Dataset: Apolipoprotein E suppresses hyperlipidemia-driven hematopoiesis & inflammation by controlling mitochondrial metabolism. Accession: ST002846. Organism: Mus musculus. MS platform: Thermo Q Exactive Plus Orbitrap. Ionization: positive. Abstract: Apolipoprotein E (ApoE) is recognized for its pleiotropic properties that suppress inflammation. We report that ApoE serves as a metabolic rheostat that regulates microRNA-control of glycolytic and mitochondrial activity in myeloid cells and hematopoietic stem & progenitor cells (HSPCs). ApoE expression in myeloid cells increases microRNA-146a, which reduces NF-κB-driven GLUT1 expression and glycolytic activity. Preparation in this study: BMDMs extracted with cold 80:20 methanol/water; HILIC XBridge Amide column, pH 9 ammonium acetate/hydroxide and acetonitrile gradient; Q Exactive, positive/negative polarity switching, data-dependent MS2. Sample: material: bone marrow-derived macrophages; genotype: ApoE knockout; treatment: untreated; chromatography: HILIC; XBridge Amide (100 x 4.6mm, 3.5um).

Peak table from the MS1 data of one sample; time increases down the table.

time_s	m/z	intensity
200	371.1978	6.4e5
200	288.1803	5.1e5
200	303.1567	4.5e5
200	225.1486	3.5e5
200	254.1600	3.2e5
200	292.2119	2.4e5
200	301.1770	2.2e5
200	325.1992	2.0e5
200	96.9218	1.9e5
200	263.1856	1.8e5
200	169.1224	1.8e5
200	153.0910	1.6e5
200	285.1100	1.4e5
200	301.1413	1.4e5
200	280.1755	1.4e5
202	204.1384	5.8e5
202	274.1651	3.7e5
202	246.1701	3.3e5
202	238.1650	2.3e5
202	311.1487	2.1e5
202	327.1567	1.2e5
204	229.1410	1.1e6
204	340.2327	9.2e5
204	345.1881	8.6e5
204	231.1591	7.7e5
204	123.0804	7.6e5
204	345.2246	6.4e5
204	287.1833	5.6e5
204	361.1621	5.4e5
204	200.1646	5.3e5
204	323.2428	4.5e5
204	208.1697	4.4e5
204	250.1205	4.3e5
204	441.1307	3.7e5
204	273.2060	3.6e5
204	211.1329	3.5e5
204	361.1982	3.5e5
204	115.0754	3.3e5
204	259.1906	3.2e5
204	298.2224	3.2e5
204	81.9879	3.2e5
204	378.2485	2.9e5
204	319.2477	2.7e5
204	399.1778	2.7e5
204	327.2153	2.6e5
204	383.2039	2.4e5
204	151.0965	2.2e5
204	221.1748	2.1e5
204	297.1677	1.9e5
204	457.2197	1.9e5
204	441.2455	1.8e5
204	262.2014	1.8e5
204	300.2281	1.7e5
204	267.0994	1.6e5
204	411.1778	1.5e5
204	353.1361	1.5e5
204	309.1098	1.5e5
204	139.0754	1.4e5
204	395.2767	1.4e5
204	402.3210	1.4e5
204	355.2098	1.3e5
204	386.3255	1.3e5
204	355.1516	1.3e5
204	323.1831	1.2e5
206	323.2063	4.2e5
206	373.2947	3.8e5
206	155.1066	3.0e5
206	444.2954	2.9e5
206	303.1780	2.8e5
206	112.8957	2.6e5
206	247.1668	2.5e5
206	278.1963	2.1e5
206	260.1493	1.9e5
206	213.1848	1.8e5
206	267.1589	1.8e5
206	306.1909	1.8e5
206	355.2836	1.7e5
206	339.1566	1.7e5
206	295.0940	1.5e5
206	338.2172	1.5e5
206	218.9434	1.3e5
206	136.0618	1.2e5
206	97.0760	1.2e5
206	339.2522	1.1e5
206	380.2271	1.1e5
206	357.1672	1.0e5
207	144.9822	7.2e5
207	345.1307	4.8e5
207	363.1927	4.6e5
207	299.1616	4.1e5
207	223.1541	3.9e5
207	245.1362	3.9e5
207	383.2897	3.3e5
207	216.1957	3.1e5
207	198.1489	3.0e5
207	285.1690	2.5e5
207	307.2265	2.2e5
207	261.1696	1.8e5
207	232.1544	1.7e5
207	359.1468	1.5e5
207	199.1694	1.4e5
207	269.1363	1.3e5
207	367.1878	1.3e5
207	96.0637	1.2e5
207	369.1879	1.0e5
207	341.1570	9.9e4
207	182.0318	9.3e4
209	265.1648	7.6e5
209	234.1485	5.2e5
209	186.1488	4.6e5
209	336.2012	3.1e5
209	313.1619	3.0e5
209	219.1743	2.8e5
209	686.3200	2.7e5
209	305.2321	2.5e5
209	352.1946	2.4e5
209	357.1306	2.2e5
209	374.2889	2.1e5
209	375.2355	1.9e5
209	371.2043	1.7e5
209	167.0485	1.5e5
209	385.2196	1.4e5
209	140.0018	1.4e5
209	199.0392	1.3e5
209	343.1515	1.3e5
209	401.1934	1.2e5
209	331.2479	1.2e5
209	131.0703	9.8e4
209	138.9382	8.9e4
211	191.1277	9.2e5
211	175.1329	8.4e5
211	208.1543	8.0e5
211	117.0910	7.4e5
211	229.0838	4.6e5
211	233.1746	4.0e5
211	141.0910	2.9e5
211	326.2173	2.4e5
211	358.2948	2.3e5
211	360.2742	1.8e5
211	423.2705	1.8e5
211	165.1274	1.4e5
212	114.0662	1.0e6
212	196.1696	7.0e5
212	251.1676	7.0e5
212	590.2063	5.7e5
212	403.1738	5.0e5
212	289.1276	4.5e5
212	382.2434	3.8e5
212	62.7953	3.6e5
212	329.1360	3.2e5
212	146.0188	2.6e5
212	344.2792	2.3e5
212	348.2376	2.0e5
212	245.1748	1.9e5
212	199.9991	1.9e5
212	415.1727	1.9e5
212	335.2190	1.8e5
212	304.1755	1.8e5
212	457.1256	1.7e5
212	327.1776	1.6e5
212	321.2631	1.6e5
212	401.2146	1.6e5
212	424.2328	1.5e5
212	166.0515	1.4e5
212	291.1804	1.4e5
212	222.0051	1.4e5
212	429.1879	1.2e5
212	100.0757	1.2e5
212	399.1983	1.1e5
212	172.0968	9.8e4
212	404.2636	8.5e4
214	882.5986	1.1e6
214	886.6284	8.7e5
214	266.1153	7.5e5
214	880.5820	6.6e5
214	250.1417	5.0e5
214	848.6490	5.0e5
214	257.2224	4.9e5
214	172.1331	4.9e5
214	312.2379	4.7e5
214	419.1697	4.5e5
214	286.2124	4.0e5
214	295.2112	3.7e5
214	346.2585	3.6e5
214	309.2379	3.5e5
214	350.2170	3.4e5
214	878.5665	3.3e5
214	333.1672	3.1e5
214	545.5043	3.0e5
214	505.4728	3.0e5
214	559.5188	2.7e5
214	371.1454	2.7e5
214	86.0964	2.4e5
214	461.2147	2.4e5
214	417.1886	2.0e5
214	183.0615	1.7e5
214	341.1942	1.7e5
214	241.0497	1.5e5
214	388.2692	1.4e5
214	202.9692	1.3e5
214	199.1079	1.2e5
216	816.5871	1.0e6
216	864.6455	8.4e5
216	862.6296	8.2e5
216	531.4885	5.6e5
216	517.4727	5.4e5
216	519.4885	4.4e5
216	804.5882	4.2e5
216	436.1962	3.9e5
216	90.0642	3.5e5
216	850.6663	3.4e5
216	846.6334	2.9e5
216	133.1053	1.9e5
216	88.5099	1.5e5
216	536.1653	1.4e5
216	128.0706	1.3e5
216	314.2324	9.4e4
217	848.5542	1.1e6
217	808.6148	7.9e5
217	88.3986	6.4e5
217	828.5520	4.0e5
217	806.6025	3.9e5
217	92.7325	3.8e5
217	92.9565	3.5e5
217	88.0647	3.4e5
217	807.6070	3.4e5
217	332.2428	2.7e5
217	872.5518	2.5e5
217	254.1598	2.2e5
217	346.3315	2.0e5
217	88.0631	1.5e5
219	503.4572	1.1e6
219	846.5386	1.1e6
219	284.1703	1.0e6
219	89.9534	1.0e6
219	89.8403	1.0e6
219	85.3964	9.5e5
219	85.5095	8.9e5
219	90.1773	8.1e5
219	275.1255	8.1e5
219	330.2637	7.6e5
219	824.6128	6.9e5
219	259.1516	6.8e5
219	820.5823	6.6e5
219	89.6180	5.9e5
219	261.0735	5.2e5
219	85.1740	5.1e5
219	89.9518	5.0e5
219	328.1964	4.2e5
219	85.5080	4.2e5
219	305.0994	3.9e5
219	90.1758	3.7e5
219	223.1176	3.4e5
219	852.6548	3.2e5
219	89.7294	2.9e5
219	85.1724	2.8e5
219	89.6166	2.7e5
219	85.2855	2.6e5
219	844.5218	2.6e5
219	84.0574	1.6e5
221	87.0612	8.5e5
221	800.6133	5.6e5
221	254.1961	5.0e5
221	762.5398	3.8e5
222	87.3992	8.7e5
222	778.5358	7.4e5
222	87.1751	4.8e5
222	87.5107	4.2e5
222	824.5523	3.5e5
222	87.3978	3.5e5
222	158.1176	3.5e5
222	175.1328	3.4e5
222	546.3489	3.0e5
222	351.1929	3.0e5
222	83.3927	2.1e5
222	87.5092	1.9e5
222	458.2959	1.3e5
224	84.5071	1.0e6
224	84.6200	1.0e6
224	344.3158	8.1e5
224	84.2846	7.7e5
224	716.5571	5.6e5
224	790.5382	4.6e5
224	722.5112	4.1e5
224	80.5022	4.0e5
224	502.3225	3.8e5
224	84.2831	3.7e5
224	84.3961	3.6e5
224	733.5883	2.8e5
224	244.0348	2.3e5
224	762.4796	2.3e5
224	72.0808	2.0e5
224	80.5011	1.7e5
226	770.5089	8.1e5
226	81.3926	6.3e5
226	728.5205	5.4e5
226	81.5055	4.8e5
226	84.6186	4.8e5
226	218.9819	4.3e5
226	796.5227	3.9e5
226	449.1484	2.7e5
226	203.0080	2.2e5
226	81.5041	2.1e5
226	85.3935	1.9e5
226	390.2482	1.6e5
226	289.1049	1.6e5
227	212.1644	8.5e5
227	826.5962	6.7e5
227	230.1751	4.9e5
227	318.2276	4.8e5
227	702.5411	4.7e5
227	800.5773	4.4e5
227	634.3999	3.9e5
227	590.3744	3.5e5
227	268.1757	3.4e5
227	612.3868	3.4e5
227	304.2117	3.1e5
227	271.1902	2.6e5
227	166.0863	2.2e5
227	131.0816	1.1e5
229	468.1917	1.0e6
229	285.2060	8.4e5
229	267.1954	4.4e5
229	257.1747	3.3e5
229	346.2220	3.2e5
229	315.2529	3.1e5
230	299.1618	8.2e5
230	114.0914	3.9e5
230	300.2896	2.0e5
232	656.4139	1.1e6
232	667.3203	1.1e6
232	346.3103	9.8e5
232	666.0867	8.8e5
232	662.9178	7.8e5
232	680.7610	7.7e5
232	663.0181	7.3e5
232	641.0052	7.1e5
232	705.2202	7.0e5
232	670.9783	7.0e5
232	671.7230	6.9e5
232	661.0831	6.8e5
232	658.5153	6.8e5
232	661.1946	6.7e5
232	636.4021	6.6e5
232	640.8045	6.6e5
232	671.6226	6.5e5
232	680.9837	6.4e5
232	667.4209	6.4e5
232	667.5207	6.4e5
232	645.5082	6.4e5
232	665.9748	6.3e5
232	656.3018	6.3e5
232	651.2996	6.2e5
232	640.9050	6.2e5
232	671.9240	6.1e5
232	667.2206	6.1e5
232	700.4396	6.1e5
232	645.4079	6.0e5
232	705.3305	5.9e5
232	670.8673	5.9e5
232	685.6529	5.9e5
232	658.6148	5.9e5
232	685.7648	5.8e5
232	690.5431	5.8e5
232	636.5047	5.7e5
232	684.9298	5.7e5
232	700.3279	5.6e5
232	685.5413	5.3e5
232	649.9109	5.3e5
232	641.6275	5.2e5
232	632.1997	5.2e5
232	680.5315	5.2e5
232	690.3221	5.2e5
232	676.1243	5.2e5
232	690.4333	5.0e5
232	641.5166	4.9e5
232	665.8638	4.8e5
232	650.0105	4.7e5
232	670.7556	4.7e5
232	676.2275	4.7e5
232	675.9254	4.6e5
232	627.6969	4.6e5
232	645.6080	4.5e5
232	710.2224	4.3e5
232	705.4420	4.3e5
232	651.1884	4.2e5
232	676.0244	4.2e5
232	632.0997	4.1e5
232	662.7174	3.9e5
232	653.9121	3.7e5
232	710.1116	3.7e5
232	685.9873	3.6e5
232	693.8350	3.5e5
232	636.6246	3.5e5
232	667.1208	3.5e5
232	702.9405	3.4e5
232	695.7699	3.3e5
232	632.4003	3.3e5
232	709.9995	3.3e5
232	658.9156	3.2e5
